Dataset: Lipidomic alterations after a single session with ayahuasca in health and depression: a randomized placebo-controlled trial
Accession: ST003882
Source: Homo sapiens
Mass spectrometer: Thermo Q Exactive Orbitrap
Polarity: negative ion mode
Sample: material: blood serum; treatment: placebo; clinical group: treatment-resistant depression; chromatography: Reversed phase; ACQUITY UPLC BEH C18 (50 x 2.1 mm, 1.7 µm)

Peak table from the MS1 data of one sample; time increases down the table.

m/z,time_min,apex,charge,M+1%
180.0667,8.68,2.2e5,-,-
473.2830,8.68,2.1e5,-,-
271.1190,8.68,2.1e5,-,-
691.3393,8.68,1.8e5,-,-
519.3498,8.68,1.7e5,-,-
345.1555,8.68,1.7e5,-,-
330.8929,8.68,1.4e5,-,-
835.5354,8.69,4.9e5,1,67
137.0274,8.69,4.1e5,-,-
141.0113,8.69,3.1e5,-,-
909.5524,8.69,3.0e5,-,-
357.1915,8.69,1.6e5,-,-
209.0045,8.69,1.4e5,-,-
178.0955,8.69,1.3e5,-,-
375.2029,8.69,1.3e5,-,-
300.0812,8.70,1.9e5,-,-
299.1500,8.70,1.8e5,-,-
389.1819,8.70,1.7e5,-,-
510.3538,8.70,1.6e5,-,-
476.9857,8.70,1.5e5,-,-
391.3056,8.71,3.0e5,-,-
525.3095,8.71,3.0e5,-,-
298.1564,8.71,2.1e5,-,-
449.0989,8.71,1.8e5,-,-
358.9457,8.71,1.7e5,-,-
171.0201,8.71,1.3e5,-,-
225.1135,8.71,9.7e4,-,-
603.3063,8.72,2.2e5,-,-
802.2651,8.72,2.1e5,-,-
509.3159,8.72,2.1e5,-,-
241.1810,8.72,1.9e5,-,-
227.1291,8.72,1.8e5,-,-
141.0615,8.72,1.7e5,-,-
647.5117,8.72,1.7e5,-,-
116.2039,8.72,1.7e5,-,-
625.2874,8.72,1.6e5,-,-
112.9823,8.72,1.6e5,-,-
301.1658,8.72,1.5e5,-,-
453.3943,8.72,1.3e5,-,-
256.9461,8.72,1.1e5,-,-
509.3527,8.74,5.0e5,-,-
542.3006,8.74,4.8e5,-,-
662.5284,8.74,4.2e5,-,-
391.3158,8.74,3.9e5,-,-
387.0259,8.74,3.6e5,-,-
515.2815,8.74,3.4e5,-,-
588.3070,8.74,2.6e5,-,-
801.2633,8.74,2.3e5,-,-
463.3280,8.74,2.3e5,-,-
593.5154,8.74,2.0e5,-,-
517.3010,8.74,1.9e5,-,-
509.3340,8.74,1.8e5,-,-
241.1446,8.74,1.8e5,-,-
541.3470,8.74,1.7e5,-,-
557.3002,8.75,5.1e5,1,40
465.5763,8.75,4.7e5,-,-
423.3843,8.75,3.5e5,-,-
681.3019,8.75,3.4e5,-,-
417.3409,8.75,2.9e5,-,-
437.0254,8.75,2.6e5,-,-
586.3338,8.75,2.2e5,-,-
529.2689,8.75,2.1e5,-,-
300.2627,8.75,1.8e5,-,-
378.0593,8.75,1.7e5,-,-
495.3178,8.75,1.6e5,-,-
294.1791,8.75,1.5e5,-,-
482.2977,8.75,1.3e5,-,-
699.4698,8.75,1.2e5,-,-
853.5885,8.76,5.2e5,-,-
304.9642,8.76,2.7e5,-,-
551.3436,8.76,2.7e5,-,-
446.2609,8.76,2.3e5,-,-
168.0197,8.76,1.6e5,-,-
257.1032,8.76,1.6e5,-,-
466.2655,8.77,2.4e5,-,-
717.4627,8.77,2.2e5,-,-
203.0295,8.77,2.2e5,-,-
411.3484,8.77,1.9e5,-,-
495.4422,8.77,1.8e5,-,-
173.0819,8.77,1.7e5,-,-
217.1081,8.77,1.6e5,-,-
846.6189,8.77,1.6e5,-,-
741.2970,8.77,1.5e5,-,-
331.1766,8.77,1.5e5,-,-
127.0401,8.77,1.4e5,-,-
585.3315,8.79,5.1e5,-,-
480.3253,8.79,4.2e5,-,-
101.0608,8.79,2.1e5,-,-
227.1655,8.79,1.9e5,-,-
354.0143,8.79,1.9e5,-,-
243.1603,8.79,1.8e5,-,-
213.0154,8.79,1.6e5,-,-
509.3587,8.80,5.0e5,-,-
495.3374,8.80,4.0e5,-,-
693.3017,8.80,2.5e5,-,-
319.0339,8.80,2.4e5,-,-
466.0419,8.80,2.0e5,-,-
255.1239,8.80,1.3e5,-,-
516.9348,8.80,1.2e5,-,-
150.0018,8.81,2.9e5,-,-
287.0447,8.81,2.1e5,-,-
333.1554,8.81,1.9e5,-,-
224.0234,8.81,1.7e5,-,-
418.9141,8.81,1.6e5,-,-
561.3250,8.81,1.6e5,-,-
159.1025,8.81,1.3e5,-,-
434.8610,8.82,1.8e5,-,-
911.5653,8.83,2.9e5,-,-
199.0455,8.83,2.2e5,-,-
592.3209,8.83,2.1e5,-,-
441.0182,8.83,1.8e5,-,-
329.1608,8.83,1.8e5,-,-
621.2083,8.83,1.7e5,-,-
228.2052,8.83,1.7e5,-,-
425.3645,8.83,1.6e5,-,-
697.3272,8.85,4.0e5,-,-
465.0320,8.85,3.1e5,-,-
270.2524,8.85,2.1e5,-,-
126.9050,8.85,2.0e5,-,-
259.1554,8.85,1.5e5,-,-
637.3055,8.86,2.2e5,-,-
843.5927,8.86,2.0e5,-,-
401.2187,8.86,2.0e5,-,-
449.0989,8.86,1.7e5,-,-
201.0770,8.86,1.6e5,-,-
318.9951,8.86,1.3e5,-,-
116.4532,8.86,1.2e5,-,-
403.1978,8.86,9.8e4,-,-
141.0111,8.87,2.8e5,-,-
116.3284,8.87,2.4e5,-,-
665.3170,8.87,2.0e5,-,-
369.3014,8.87,2.0e5,-,-
466.5772,8.87,1.9e5,-,-
621.2616,8.87,1.9e5,-,-
778.5870,8.87,1.8e5,-,-
366.2705,8.87,1.5e5,-,-
496.3404,8.87,1.5e5,-,-
485.2138,8.87,1.5e5,-,-
343.1757,8.87,1.3e5,-,-
691.5603,8.88,2.4e5,-,-
842.5907,8.88,2.3e5,-,-
629.3396,8.88,1.9e5,-,-
259.1189,8.88,1.5e5,-,-
448.9975,8.88,1.3e5,-,-
264.9464,8.88,1.3e5,-,-
562.2880,8.88,1.2e5,-,-
465.0481,8.89,3.6e5,-,-
297.2801,8.89,2.8e5,-,-
827.6001,8.89,1.9e5,-,-
415.2328,8.89,1.8e5,-,-
563.2827,8.89,1.4e5,-,-
298.2468,8.89,1.3e5,-,-
217.1082,8.89,1.3e5,-,-
433.3161,8.89,1.1e5,-,-
387.2032,8.91,1.8e5,-,-
157.0506,8.91,1.7e5,-,-
793.5678,8.91,1.5e5,-,-
125.0972,8.91,1.4e5,-,-
325.3114,8.92,4.3e5,-,-
454.2919,8.92,4.0e5,-,-
327.2542,8.92,1.9e5,-,-
217.0881,8.92,1.7e5,-,-
545.0154,8.92,1.4e5,-,-
519.3489,8.93,2.5e5,-,-
225.1134,8.93,1.5e5,-,-
183.0330,8.93,1.5e5,-,-
118.0412,8.93,1.2e5,-,-
826.5968,8.94,3.5e5,-,-
484.2648,8.94,3.0e5,-,-
487.2899,8.94,2.3e5,-,-
336.9099,8.94,1.6e5,-,-
134.8652,8.94,1.5e5,-,-
227.1655,8.94,1.3e5,-,-
183.0047,8.94,1.2e5,-,-
407.2660,8.96,2.0e5,-,-
803.2628,8.96,1.6e5,-,-
165.0408,8.96,8.9e4,-,-
162.0197,8.97,2.1e5,-,-
285.2711,8.97,2.0e5,-,-
327.1805,8.97,1.8e5,-,-
371.1707,8.97,1.7e5,-,-
311.9019,8.97,1.4e5,-,-
259.1190,8.97,1.2e5,-,-
125.0431,8.97,9.8e4,-,-
545.2846,8.98,3.2e5,-,-
141.0112,8.98,3.0e5,-,-
852.6123,8.98,2.3e5,-,-
168.0302,8.98,1.6e5,-,-
224.9930,8.98,1.3e5,-,-
474.8517,8.98,1.2e5,-,-
377.0036,8.99,2.4e5,-,-
495.3449,8.99,2.4e5,-,-
664.3205,8.99,2.0e5,-,-
287.0446,8.99,1.8e5,-,-
801.2637,8.99,1.6e5,-,-
669.2577,8.99,1.6e5,-,-
140.9723,8.99,1.6e5,-,-
116.5793,8.99,1.6e5,-,-
301.0779,8.99,1.3e5,-,-
854.5926,9.00,3.8e5,-,-
693.2472,9.00,3.3e5,-,-
839.5747,9.00,1.9e5,-,-
200.9451,9.00,1.4e5,-,-
359.2079,9.00,1.4e5,-,-
333.1557,9.00,1.3e5,-,-
465.5671,9.01,3.9e5,-,-
698.3290,9.01,2.4e5,-,-
548.2585,9.01,2.2e5,-,-
677.2921,9.01,1.8e5,-,-
565.2675,9.01,1.6e5,-,-
318.9953,9.01,1.3e5,-,-
465.5820,9.03,4.0e5,-,-
557.3050,9.03,3.7e5,-,-
203.0294,9.03,2.0e5,-,-
302.9990,9.03,1.6e5,-,-
390.2952,9.03,1.5e5,-,-
741.3330,9.03,1.3e5,-,-
353.3424,9.04,2.0e5,-,-
588.3064,9.04,1.8e5,-,-
617.2671,9.04,1.8e5,-,-
141.0615,9.04,1.6e5,-,-
387.3297,9.04,1.6e5,-,-
695.2463,9.04,1.4e5,-,-
197.3093,9.04,1.0e5,-,-
563.2757,9.05,2.9e5,-,-
407.2931,9.05,1.7e5,-,-
364.9856,9.05,1.5e5,-,-
187.0976,9.06,2.1e5,-,-
203.9828,9.06,1.9e5,-,-
112.9824,9.06,1.5e5,-,-
215.1290,9.06,1.4e5,-,-
466.2654,9.08,1.8e5,-,-
463.3281,9.08,1.7e5,-,-
551.3429,9.08,1.7e5,-,-
169.0170,9.08,1.5e5,-,-
390.9147,9.08,1.5e5,-,-
448.9975,9.09,1.5e5,-,-
465.0416,9.10,4.8e5,-,-
217.0139,9.10,4.1e5,-,-
466.3376,9.10,2.8e5,-,-
604.2525,9.10,2.7e5,1,53
778.5892,9.10,2.1e5,-,-
203.0296,9.10,1.8e5,-,-
855.5929,9.10,1.7e5,-,-
357.1918,9.10,1.7e5,-,-
317.1972,9.10,1.3e5,-,-
567.2248,9.10,1.2e5,-,-
676.2924,9.11,2.8e5,-,-
597.2182,9.11,2.2e5,-,-
125.0971,9.11,1.7e5,-,-
216.9887,9.11,1.7e5,-,-
561.3256,9.11,1.5e5,-,-
283.1918,9.11,1.5e5,-,-
625.2870,9.11,1.4e5,-,-
871.6279,9.12,4.7e5,-,-
558.3030,9.12,1.8e5,-,-
893.6115,9.12,1.8e5,-,-
294.1795,9.12,1.4e5,-,-
217.1081,9.12,1.4e5,-,-
478.9870,9.12,1.3e5,-,-
431.0304,9.12,1.3e5,-,-
285.2076,9.12,1.2e5,-,-
509.3530,9.14,4.5e5,-,-
547.2959,9.14,3.5e5,-,-
694.2484,9.14,2.6e5,-,-
228.0453,9.14,2.5e5,-,-
239.1289,9.14,2.2e5,-,-
460.3308,9.14,2.1e5,-,-
211.1340,9.14,1.9e5,-,-
216.9180,9.14,1.8e5,-,-
345.1556,9.14,1.8e5,-,-
788.6010,9.14,1.7e5,-,-
168.0303,9.14,1.5e5,-,-
227.1291,9.14,1.4e5,-,-
140.9724,9.14,1.4e5,-,-
173.1184,9.14,1.2e5,-,-
363.0427,9.14,1.0e5,-,-
471.2910,9.15,3.4e5,-,-
541.3474,9.15,1.8e5,-,-
134.8652,9.16,2.0e5,-,-
172.1425,9.16,1.9e5,-,-
466.3538,9.16,1.6e5,-,-
256.9460,9.16,1.6e5,-,-
269.0134,9.17,1.4e5,-,-
204.0263,9.17,1.2e5,-,-
365.3429,9.18,1.6e5,-,-
287.0448,9.18,1.6e5,-,-
516.9352,9.18,1.2e5,-,-
768.3161,9.18,1.2e5,-,-
787.5970,9.20,2.9e5,-,-
285.2708,9.20,1.8e5,-,-
174.9925,9.20,1.5e5,-,-
347.1712,9.20,1.2e5,-,-
255.1236,9.21,1.7e5,-,-
217.0869,9.21,1.6e5,-,-
171.0201,9.21,1.2e5,-,-
156.9441,9.22,2.1e5,-,-
280.9744,9.22,1.6e5,-,-
686.5688,9.22,1.4e5,-,-
243.1602,9.22,1.3e5,-,-
479.3057,9.22,1.2e5,-,-
391.3161,9.22,1.2e5,-,-
137.0246,9.22,9.6e4,-,-
863.5657,9.23,3.1e5,-,-
803.2618,9.23,2.2e5,-,-
563.2834,9.23,2.1e5,-,-
839.5748,9.23,2.1e5,1,85
401.2187,9.23,1.8e5,-,-
199.1341,9.23,1.7e5,-,-
283.1917,9.23,1.6e5,-,-
340.3302,9.23,1.6e5,-,-
495.3180,9.23,1.5e5,-,-
475.2547,9.23,1.5e5,-,-
434.8609,9.23,1.4e5,-,-
687.3094,9.23,1.3e5,-,-
391.3056,9.23,1.3e5,-,-
159.1027,9.23,1.2e5,-,-
509.3591,9.24,5.1e5,-,-
215.0100,9.24,2.6e5,-,-
202.9970,9.24,1.9e5,-,-
684.5968,9.24,1.8e5,-,-
327.2541,9.24,1.7e5,-,-
270.2525,9.24,1.6e5,-,-
300.2631,9.24,1.4e5,-,-
577.5207,9.24,1.4e5,-,-
392.9054,9.24,1.2e5,-,-
731.4770,9.24,1.1e5,-,-
197.3094,9.24,9.3e4,-,-
415.2337,9.26,1.8e5,-,-
579.5353,9.26,1.6e5,-,-
669.2571,9.26,1.3e5,-,-
353.3421,9.26,9.6e4,-,-
403.1970,9.27,1.5e5,-,-
343.1762,9.27,1.3e5,-,-
287.9119,9.27,1.2e5,-,-
301.1296,9.27,1.1e5,-,-
361.0119,9.27,1.0e5,-,-
690.3654,9.27,1.0e5,-,-
389.1819,9.28,1.6e5,-,-
412.9512,9.28,1.3e5,-,-
892.6072,9.29,3.3e5,-,-
465.5795,9.29,2.5e5,-,-
548.2986,9.29,1.6e5,-,-
356.9649,9.29,1.4e5,-,-
245.9969,9.29,1.4e5,-,-
378.0590,9.29,1.3e5,-,-
225.1135,9.29,1.1e5,-,-
375.1664,9.29,1.1e5,-,-
447.3340,9.31,2.7e5,-,-
519.3493,9.31,1.7e5,-,-
642.5426,9.31,1.7e5,-,-
264.9463,9.31,1.5e5,-,-
168.0302,9.31,1.4e5,-,-
259.1553,9.31,1.4e5,-,-
508.4808,9.31,1.2e5,-,-
345.2288,9.31,1.2e5,-,-
279.9179,9.32,3.9e5,-,-
639.5689,9.32,3.6e5,-,-
141.0112,9.32,2.7e5,-,-
694.2482,9.32,1.5e5,-,-
449.0989,9.32,1.5e5,-,-
341.2339,9.32,1.3e5,-,-
285.2073,9.32,1.2e5,-,-
465.2631,9.33,2.9e5,-,-
298.1566,9.33,1.9e5,-,-
394.9814,9.33,1.6e5,-,-
517.2799,9.33,1.4e5,-,-
482.2981,9.33,1.2e5,-,-
234.1579,9.34,1.8e5,-,-
457.9988,9.34,1.6e5,-,-
157.0506,9.34,1.5e5,-,-
216.9876,9.34,1.5e5,-,-
194.9281,9.34,1.4e5,-,-
141.0244,9.34,1.4e5,-,-
149.0095,9.34,1.4e5,-,-
403.2335,9.34,1.3e5,-,-
457.2811,9.34,9.6e4,-,-
229.1079,9.35,1.5e5,-,-
317.1971,9.35,1.4e5,-,-
192.1396,9.35,1.3e5,-,-
209.0044,9.35,1.2e5,-,-
155.1078,9.35,1.1e5,-,-
597.2182,9.37,1.2e5,-,-
328.9588,9.37,1.1e5,-,-
371.2079,9.37,1.0e5,-,-
209.0672,9.37,9.6e4,-,-
180.0667,9.38,1.7e5,-,-
187.1340,9.38,1.2e5,-,-
146.0247,9.39,1.9e5,-,-
547.2959,9.39,1.9e5,-,-
375.2031,9.39,1.0e5,-,-
343.1762,9.40,1.6e5,-,-
830.5912,9.40,1.1e5,-,-
219.9992,9.40,1.0e5,-,-
141.0112,9.41,2.7e5,-,-
465.0451,9.41,2.1e5,-,-
216.9176,9.41,1.8e5,-,-
802.2649,9.41,1.5e5,-,-
768.3158,9.41,1.5e5,-,-
127.0401,9.41,1.4e5,-,-
